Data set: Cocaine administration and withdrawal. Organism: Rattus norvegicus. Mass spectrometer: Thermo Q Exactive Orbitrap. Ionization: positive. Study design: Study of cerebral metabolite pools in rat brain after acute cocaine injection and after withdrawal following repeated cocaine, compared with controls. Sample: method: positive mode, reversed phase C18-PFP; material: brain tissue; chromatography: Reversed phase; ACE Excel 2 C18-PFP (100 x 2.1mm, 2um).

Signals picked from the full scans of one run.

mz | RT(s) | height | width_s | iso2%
961.6 | 269 | 3.7e4 | 4 | -
943.2 | 269 | 3.7e4 | 4 | -
957.0 | 269 | 3.7e4 | 2 | -
498.4 | 269 | 3.6e4 | 4 | -
905.1 | 269 | 3.6e4 | 3 | -
964.2 | 269 | 3.5e4 | 3 | -
671.3 | 269 | 3.4e4 | 3 | -
952.3 | 269 | 1.2e5 | 3 | -
954.2 | 269 | 9.0e4 | 3 | -
204.3 | 269 | 8.9e4 | 10 | -
938.4 | 269 | 8.2e4 | 2 | -
775.6 | 269 | 6.5e4 | 2 | -
994.7 | 269 | 6.3e4 | 3 | -
957.5 | 269 | 5.8e4 | 3 | -
290.2 | 269 | 4.6e4 | 3 | -
783.3 | 269 | 4.5e4 | 2 | -
503.1 | 269 | 4.3e4 | 3 | -
843.2 | 269 | 3.8e4 | 5 | -
965.0 | 269 | 3.6e4 | 3 | -
950.8 | 269 | 3.6e4 | 3 | -
979.5 | 269 | 3.5e4 | 5 | -
997.8 | 269 | 3.4e4 | 3 | -
894.7 | 269 | 3.3e4 | 3 | -
798.3 | 270 | 1.5e5 | 2 | -
870.9 | 270 | 1.5e5 | 3 | -
876.7 | 270 | 1.4e5 | 3 | -
809.3 | 270 | 1.4e5 | 2 | -
933.0 | 270 | 1.2e5 | 2 | -
944.4 | 270 | 1.2e5 | 3 | -
518.1 | 270 | 1.2e5 | 2 | -
939.2 | 270 | 1.1e5 | 2 | -
851.2 | 270 | 9.8e4 | 3 | 28
770.3 | 270 | 8.3e4 | 2 | -
945.0 | 270 | 6.6e4 | 3 | -
884.9 | 270 | 6.3e4 | 3 | -
890.7 | 270 | 6.1e4 | 3 | -
892.0 | 270 | 6.0e4 | 3 | -
865.1 | 270 | 5.8e4 | 2 | -
810.9 | 270 | 5.8e4 | 3 | -
954.7 | 270 | 5.7e4 | 3 | -
872.3 | 270 | 5.2e4 | 3 | -
899.4 | 270 | 4.9e4 | 3 | -
957.8 | 270 | 4.7e4 | 4 | -
504.9 | 270 | 4.2e4 | 3 | -
941.1 | 270 | 4.2e4 | 2 | -
845.6 | 270 | 4.2e4 | 4 | -
813.4 | 270 | 4.1e4 | 4 | -
943.5 | 270 | 4.0e4 | 3 | -
840.8 | 270 | 3.9e4 | 3 | -
814.4 | 270 | 3.6e4 | 4 | -
919.0 | 270 | 3.4e4 | 3 | -
823.3 | 270 | 3.4e4 | 4 | -
236.1 | 270 | 3.3e4 | 4 | -
873.3 | 270 | 1.5e5 | 3 | 23
866.4 | 270 | 1.4e5 | 2 | -
684.5 | 270 | 6.7e4 | 2 | -
883.2 | 270 | 6.3e4 | 2 | -
892.8 | 270 | 6.1e4 | 3 | -
818.6 | 270 | 5.5e4 | 3 | -
803.1 | 270 | 5.4e4 | 3 | -
888.3 | 270 | 4.9e4 | 4 | -
817.5 | 270 | 4.1e4 | 2 | -
796.2 | 270 | 3.8e4 | 3 | -
187.0 | 270 | 1.1e5 | 39 | -
529.1 | 270 | 1.0e5 | 2 | -
465.4 | 270 | 8.8e4 | 4 | -
699.1 | 270 | 7.2e4 | 3 | -
524.6 | 270 | 6.2e4 | 2 | -
879.6 | 270 | 6.1e4 | 2 | -
819.2 | 270 | 5.4e4 | 3 | -
932.2 | 270 | 5.1e4 | 5 | -
806.0 | 270 | 5.0e4 | 2 | -
520.4 | 270 | 4.6e4 | 2 | -
880.2 | 270 | 4.5e4 | 3 | -
516.1 | 270 | 3.7e4 | 2 | -
856.6 | 270 | 3.5e4 | 3 | -
512.1 | 270 | 3.4e4 | 5 | -
96.1 | 271 | 1.4e5 | 12 | -
247.1 | 271 | 1.0e5 | 2 | -
465.0 | 271 | 9.0e4 | 2 | -
893.5 | 271 | 3.8e4 | 5 | -
384.2 | 271 | 3.7e4 | 4 | -
540.0 | 271 | 1.3e5 | 2 | -
449.5 | 271 | 7.4e4 | 2 | -
541.3 | 271 | 7.1e4 | 2 | -
713.8 | 271 | 7.0e4 | 2 | -
255.5 | 271 | 6.8e4 | 3 | -
708.3 | 271 | 5.8e4 | 3 | -
528.7 | 271 | 4.3e4 | 4 | -
537.6 | 271 | 4.3e4 | 2 | -
531.5 | 271 | 4.1e4 | 2 | -
448.5 | 271 | 3.7e4 | 3 | -
714.3 | 271 | 3.7e4 | 2 | -
527.0 | 271 | 3.6e4 | 2 | -
254.3 | 271 | 3.5e4 | 5 | -
208.2 | 272 | 1.3e5 | 2 | -
210.2 | 272 | 1.2e5 | 3 | -
231.2 | 272 | 6.2e4 | 2 | -
838.7 | 272 | 4.5e4 | 3 | -
830.2 | 272 | 4.3e4 | 3 | -
268.3 | 272 | 4.0e4 | 8 | -
134.3 | 272 | 3.5e4 | 3 | -
538.5 | 272 | 3.5e4 | 2 | -
728.6 | 272 | 6.3e4 | 2 | -
533.8 | 272 | 3.7e4 | 4 | -
557.7 | 273 | 6.8e4 | 3 | -
549.2 | 273 | 5.0e4 | 2 | -
544.8 | 273 | 4.2e4 | 2 | -
322.2 | 273 | 3.6e4 | 3 | -
564.3 | 273 | 8.7e4 | 2 | -
560.1 | 273 | 6.7e4 | 3 | -
553.4 | 273 | 4.3e4 | 2 | -
329.7 | 273 | 3.9e4 | 6 | -
758.1 | 273 | 3.7e4 | 2 | -
331.0 | 274 | 8.6e4 | 3 | -
314.2 | 274 | 7.1e4 | 2 | -
575.5 | 274 | 6.4e4 | 2 | -
332.0 | 274 | 4.5e4 | 3 | -
315.2 | 274 | 3.7e4 | 3 | -
895.2 | 274 | 1.4e5 | 3 | -
584.1 | 274 | 1.2e5 | 3 | -
579.9 | 274 | 6.8e4 | 3 | -
772.6 | 274 | 6.2e4 | 3 | -
567.0 | 274 | 6.0e4 | 3 | -
570.8 | 274 | 5.7e4 | 3 | -
586.2 | 274 | 4.9e4 | 3 | -
571.4 | 274 | 4.2e4 | 3 | -
471.6 | 274 | 3.7e4 | 3 | -
504.1 | 274 | 3.3e4 | 3 | -
894.9 | 275 | 1.5e5 | 4 | -
897.3 | 275 | 7.8e4 | 3 | -
900.7 | 275 | 5.9e4 | 3 | -
900.1 | 275 | 4.8e4 | 4 | -
577.8 | 275 | 4.1e4 | 3 | -
479.9 | 275 | 3.8e4 | 3 | -
261.1 | 275 | 3.8e4 | 6 | -
834.7 | 275 | 3.5e4 | 3 | -
917.2 | 275 | 3.3e4 | 2 | -
595.1 | 275 | 1.4e5 | 2 | -
192.2 | 275 | 1.1e5 | 2 | -
890.4 | 275 | 1.0e5 | 3 | -
822.6 | 275 | 7.8e4 | 2 | -
910.5 | 275 | 7.4e4 | 3 | -
901.3 | 275 | 6.9e4 | 5 | -
827.5 | 275 | 6.9e4 | 2 | -
907.2 | 275 | 6.5e4 | 2 | -
833.3 | 275 | 6.2e4 | 4 | -
925.9 | 275 | 5.6e4 | 3 | -
905.1 | 275 | 5.3e4 | 3 | -
582.2 | 275 | 5.0e4 | 2 | -
928.4 | 275 | 4.1e4 | 3 | -
787.2 | 275 | 3.5e4 | 2 | -
606.0 | 276 | 9.6e4 | 3 | -
488.5 | 276 | 5.9e4 | 3 | -
597.6 | 276 | 5.6e4 | 1 | -
821.6 | 276 | 5.1e4 | 2 | -
601.6 | 276 | 5.0e4 | 2 | -
588.8 | 276 | 3.9e4 | 3 | -
489.8 | 276 | 3.7e4 | 1 | -
939.6 | 276 | 3.4e4 | 5 | -
617.0 | 276 | 8.4e4 | 2 | -
604.2 | 276 | 6.0e4 | 3 | -
498.3 | 276 | 4.8e4 | 3 | -
612.7 | 276 | 4.2e4 | 2 | -
408.3 | 276 | 3.6e4 | 3 | -
599.9 | 276 | 3.3e4 | 4 | -
506.2 | 277 | 8.6e4 | 2 | -
623.9 | 277 | 5.9e4 | 3 | -
619.6 | 277 | 5.8e4 | 2 | -
639.1 | 277 | 1.1e5 | 3 | -
507.1 | 277 | 7.1e4 | 3 | -
627.9 | 277 | 5.9e4 | 3 | -
508.2 | 277 | 4.1e4 | 3 | -
511.4 | 277 | 3.9e4 | 3 | -
389.2 | 277 | 3.6e4 | 2 | -
625.8 | 277 | 3.4e4 | 3 | -
254.2 | 278 | 1.3e5 | 2 | -
515.9 | 278 | 6.7e4 | 3 | -
516.9 | 278 | 5.1e4 | 2 | -
213.1 | 278 | 4.5e4 | 6 | -
512.3 | 278 | 4.4e4 | 1 | -
344.3 | 278 | 4.4e4 | 3 | -
316.3 | 278 | 3.9e4 | 3 | -
626.3 | 278 | 3.9e4 | 2 | -
630.2 | 278 | 3.6e4 | 3 | -
208.1 | 278 | 1.1e5 | 3 | -
523.8 | 278 | 8.3e4 | 3 | -
524.6 | 278 | 6.4e4 | 3 | -
191.1 | 278 | 5.5e4 | 3 | -
317.3 | 278 | 4.4e4 | 3 | -
241.1 | 278 | 3.9e4 | 4 | -
651.2 | 278 | 3.8e4 | 2 | -
532.6 | 279 | 1.3e5 | 2 | -
177.0 | 279 | 1.1e5 | 3 | -
650.0 | 279 | 5.3e4 | 4 | -
652.4 | 279 | 4.8e4 | 2 | -
533.4 | 279 | 4.7e4 | 4 | -
529.1 | 279 | 4.0e4 | 2 | -
522.2 | 279 | 3.6e4 | 3 | -
656.7 | 279 | 3.4e4 | 2 | -
534.2 | 279 | 3.3e4 | 3 | -
541.4 | 279 | 1.2e5 | 3 | -
672.2 | 279 | 6.2e4 | 2 | -
394.3 | 279 | 5.3e4 | 2 | -
527.1 | 279 | 4.0e4 | 3 | -
537.9 | 279 | 3.7e4 | 3 | -
660.9 | 279 | 3.4e4 | 3 | -
543.1 | 279 | 9.8e4 | 2 | -
673.4 | 279 | 4.6e4 | 2 | -
531.1 | 279 | 3.4e4 | 2 | -
538.8 | 279 | 3.3e4 | 3 | -
663.5 | 279 | 3.3e4 | 1 | -
550.3 | 280 | 1.3e5 | 2 | -
551.2 | 280 | 1.0e5 | 2 | -
683.2 | 280 | 7.3e4 | 2 | -
559.0 | 280 | 1.4e5 | 3 | -
694.2 | 280 | 7.6e4 | 2 | -
552.4 | 280 | 6.9e4 | 3 | -
555.6 | 280 | 5.6e4 | 2 | -
545.5 | 280 | 4.8e4 | 2 | -
696.6 | 280 | 3.6e4 | 2 | -
690.0 | 280 | 3.4e4 | 4 | -
559.4 | 281 | 1.3e5 | 3 | -
560.6 | 281 | 8.9e4 | 3 | -
554.3 | 281 | 6.7e4 | 3 | -
564.3 | 281 | 5.9e4 | 2 | -
705.1 | 281 | 5.8e4 | 2 | -
701.0 | 281 | 5.4e4 | 1 | -
557.5 | 281 | 5.1e4 | 2 | -
569.7 | 281 | 8.0e4 | 3 | -
562.8 | 281 | 6.2e4 | 2 | -
566.3 | 281 | 4.8e4 | 4 | -
321.9 | 281 | 3.6e4 | 3 | -
576.5 | 282 | 1.5e5 | 3 | -
204.9 | 282 | 1.1e5 | 23 | -
93.1 | 282 | 8.5e4 | 35 | -
727.2 | 282 | 7.5e4 | 2 | -
571.7 | 282 | 6.6e4 | 1 | -
716.2 | 282 | 6.4e4 | 2 | -
328.3 | 282 | 5.8e4 | 2 | -
718.6 | 282 | 5.3e4 | 2 | -
575.1 | 282 | 4.6e4 | 2 | -
722.9 | 282 | 3.9e4 | 2 | -
711.8 | 282 | 3.3e4 | 3 | -
435.3 | 282 | 3.3e4 | 2 | -
577.3 | 282 | 1.5e5 | 3 | -
582.0 | 282 | 1.1e5 | 2 | -
587.3 | 282 | 7.5e4 | 3 | -
580.5 | 282 | 6.8e4 | 2 | -
590.5 | 282 | 6.2e4 | 3 | -
588.1 | 282 | 5.1e4 | 2 | -
739.8 | 282 | 3.7e4 | 2 | -
595.2 | 282 | 1.3e5 | 2 | 22
604.0 | 282 | 1.3e5 | 2 | -
589.3 | 282 | 8.2e4 | 2 | -
498.9 | 282 | 7.8e4 | 3 | -
592.7 | 282 | 7.8e4 | 2 | -
749.3 | 282 | 6.9e4 | 2 | -
500.0 | 282 | 6.2e4 | 3 | -
738.1 | 282 | 6.2e4 | 2 | -
583.6 | 282 | 5.5e4 | 2 | -
505.6 | 282 | 5.3e4 | 2 | -
584.5 | 282 | 3.9e4 | 3 | -
492.5 | 282 | 3.6e4 | 2 | -
502.6 | 282 | 3.6e4 | 3 | -
495.5 | 282 | 3.4e4 | 4 | -
95.7 | 283 | 1.3e5 | 4 | -
608.4 | 283 | 1.0e5 | 2 | -
599.6 | 283 | 9.9e4 | 2 | -
513.7 | 283 | 9.0e4 | 2 | -
598.1 | 283 | 7.8e4 | 2 | -
503.0 | 283 | 4.7e4 | 3 | -
601.5 | 283 | 9.1e4 | 2 | -
611.3 | 283 | 8.9e4 | 2 | -
255.3 | 283 | 7.5e4 | 2 | -
606.9 | 283 | 5.5e4 | 2 | -
507.3 | 283 | 5.0e4 | 3 | -
498.4 | 283 | 4.4e4 | 4 | -
506.3 | 283 | 4.2e4 | 3 | -
497.7 | 283 | 3.4e4 | 3 | -
510.7 | 283 | 3.3e4 | 3 | -
621.5 | 284 | 1.3e5 | 2 | -
613.7 | 284 | 1.3e5 | 2 | -
520.3 | 284 | 1.2e5 | 2 | -
517.4 | 284 | 8.0e4 | 2 | -
617.2 | 284 | 7.8e4 | 2 | -
626.1 | 284 | 7.6e4 | 2 | -
619.1 | 284 | 7.5e4 | 2 | -
605.2 | 284 | 7.4e4 | 3 | -
261.2 | 284 | 6.4e4 | 2 | -
522.4 | 284 | 5.5e4 | 3 | -
270.2 | 284 | 5.5e4 | 2 | -
610.2 | 284 | 5.5e4 | 3 | -
513.0 | 284 | 5.4e4 | 3 | -
772.3 | 284 | 4.6e4 | 3 | -
761.6 | 284 | 3.9e4 | 2 | -
511.8 | 284 | 3.8e4 | 2 | -
298.1 | 284 | 3.7e4 | 4 | -
623.3 | 284 | 3.4e4 | 3 | -
528.4 | 284 | 1.2e5 | 2 | -
622.6 | 284 | 9.9e4 | 2 | -
242.3 | 284 | 8.8e4 | 2 | -
521.0 | 284 | 8.3e4 | 2 | -
532.4 | 284 | 7.9e4 | 3 | -
615.7 | 284 | 6.3e4 | 2 | -
628.0 | 284 | 6.3e4 | 3 | -
524.7 | 284 | 5.5e4 | 2 | -
536.5 | 284 | 5.1e4 | 2 | -
316.2 | 284 | 5.0e4 | 2 | -
624.5 | 284 | 4.8e4 | 2 | -
610.4 | 284 | 4.1e4 | 3 | -
525.8 | 284 | 4.0e4 | 4 | -
636.6 | 284 | 3.3e4 | 3 | -
534.9 | 284 | 1.4e5 | 2 | -
527.5 | 284 | 1.2e5 | 2 | -
631.3 | 284 | 1.1e5 | 3 | -
647.2 | 284 | 9.0e4 | 4 | -
543.7 | 284 | 8.8e4 | 3 | -
782.2 | 284 | 7.5e4 | 2 | -
188.1 | 284 | 5.9e4 | 3 | -
634.9 | 284 | 5.9e4 | 3 | -
526.3 | 284 | 5.2e4 | 3 | -
793.2 | 284 | 4.3e4 | 2 | -
794.5 | 284 | 4.0e4 | 2 | -
95.9 | 285 | 1.4e5 | 3 | -
647.0 | 285 | 1.3e5 | 2 | -
649.1 | 285 | 8.2e4 | 2 | -
633.2 | 285 | 8.0e4 | 2 | -
640.2 | 285 | 7.5e4 | 2 | -
643.5 | 285 | 6.7e4 | 1 | -
260.1 | 285 | 5.9e4 | 2 | -
642.2 | 285 | 5.4e4 | 3 | -
804.2 | 285 | 4.3e4 | 2 | -
537.9 | 285 | 4.2e4 | 3 | -
176.1 | 285 | 3.7e4 | 23 | -
243.2 | 285 | 3.7e4 | 3 | -
550.5 | 285 | 1.4e5 | 3 | -
244.2 | 285 | 8.8e4 | 3 | -
535.6 | 285 | 7.9e4 | 3 | -
539.5 | 285 | 7.6e4 | 3 | -
546.9 | 285 | 7.2e4 | 4 | -
651.0 | 285 | 6.1e4 | 3 | -
645.5 | 285 | 5.4e4 | 2 | -
657.1 | 285 | 4.4e4 | 3 | -
547.4 | 285 | 4.1e4 | 2 | -
245.1 | 285 | 3.7e4 | 3 | -
661.2 | 285 | 3.7e4 | 3 | -
557.0 | 286 | 1.4e5 | 2 | -
664.6 | 286 | 1.1e5 | 2 | -
565.2 | 286 | 8.5e4 | 2 | -
558.5 | 286 | 7.8e4 | 2 | -
673.4 | 286 | 6.4e4 | 2 | -
546.6 | 286 | 5.5e4 | 4 | -
670.0 | 286 | 5.3e4 | 3 | -
268.2 | 286 | 5.0e4 | 3 | -
548.4 | 286 | 4.6e4 | 3 | -
659.8 | 286 | 4.4e4 | 3 | -
395.2 | 286 | 3.8e4 | 5 | -
544.7 | 286 | 3.7e4 | 3 | -
562.9 | 286 | 3.5e4 | 2 | -
564.3 | 286 | 1.1e5 | 2 | -
379.2 | 286 | 6.0e4 | 2 | -
401.4 | 286 | 5.4e4 | 2 | -
665.0 | 286 | 4.9e4 | 3 | -
554.6 | 286 | 4.9e4 | 3 | -
272.1 | 286 | 4.1e4 | 3 | -
683.1 | 286 | 4.0e4 | 2 | -
572.4 | 287 | 7.4e4 | 2 | -
682.2 | 287 | 5.4e4 | 2 | -
561.8 | 287 | 5.2e4 | 3 | -
684.2 | 287 | 4.9e4 | 2 | -
573.4 | 287 | 4.7e4 | 3 | -
569.0 | 287 | 4.6e4 | 3 | -
576.8 | 287 | 4.4e4 | 2 | -
692.2 | 287 | 3.8e4 | 2 | -
585.1 | 287 | 3.8e4 | 3 | -
576.2 | 287 | 3.6e4 | 3 | -
588.4 | 287 | 3.3e4 | 3 | -
594.6 | 287 | 6.7e4 | 3 | -
578.8 | 287 | 6.0e4 | 3 | -
426.1 | 287 | 5.3e4 | 2 | 19
580.6 | 287 | 5.0e4 | 3 | -
579.7 | 287 | 4.8e4 | 3 | -
587.1 | 287 | 4.7e4 | 2 | -
699.8 | 287 | 3.6e4 | 3 | -
587.9 | 287 | 3.5e4 | 4 | -
175.0 | 287 | 5.6e4 | 48 | -
282.3 | 287 | 5.2e4 | 4 | -
593.6 | 287 | 5.1e4 | 4 | -
600.8 | 287 | 5.0e4 | 1 | -
602.7 | 288 | 3.7e4 | 1 | -
338.1 | 288 | 5.6e4 | 2 | -
358.3 | 288 | 4.2e4 | 3 | -
615.7 | 288 | 3.4e4 | 3 | -
244.2 | 289 | 7.1e4 | 2 | -
409.1 | 290 | 7.9e4 | 4 | 20
936.6 | 290 | 6.4e4 | 3 | -
208.5 | 290 | 4.1e4 | 5 | -
207.0 | 291 | 7.8e4 | 3 | -
850.0 | 292 | 8.3e4 | 2 | -
